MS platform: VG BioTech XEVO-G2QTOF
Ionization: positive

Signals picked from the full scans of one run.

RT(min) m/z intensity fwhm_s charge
5.03 586.252 2.2e2 1 -
5.03 511.188 1.3e2 1 -
5.03 171.150 3.1e2 2 -
5.03 182.983 2.6e2 5 -
5.03 449.103 1.1e2 8 -
5.04 169.976 3.2e2 4 -
5.04 690.228 1.7e2 3 -
5.04 235.167 1.2e2 4 -
5.04 139.112 1.1e2 2 -
5.06 211.136 2.3e2 4 -
5.06 511.206 1.8e2 2 -
5.06 610.163 1.2e2 3 -
5.07 1169.345 1.7e2 3 -
5.08 626.143 3.0e2 6 -
5.08 545.214 2.2e2 7 -
5.09 191.140 2.1e2 5 -
5.09 726.398 1.6e2 4 -
5.10 441.299 1.7e2 3 -
5.11 615.198 2.1e2 3 -
5.11 497.209 1.7e2 7 -
5.11 147.932 1.1e2 12 -
5.13 254.154 2.4e2 5 -
5.13 595.188 2.2e2 4 -
5.13 213.147 1.2e2 7 -
5.14 643.191 1.5e2 7 -
5.14 539.209 1.4e2 3 -
5.15 562.413 3.2e2 5 -
5.16 1017.343 2.8e2 5 -
5.16 463.174 2.1e2 7 -
5.20 646.242 1.9e2 6 -
5.21 763.135 1.9e2 13 -
5.24 642.169 1.5e2 5 -
5.27 598.202 1.2e2 5 -
5.28 128.953 1.3e2 9 -
5.28 821.307 1.2e2 5 -
5.29 721.123 1.3e2 8 -
5.29 647.126 1.2e2 8 -
5.33 513.201 2.3e2 7 -
5.33 1120.376 2.2e2 4 -
5.33 467.179 1.8e2 5 -
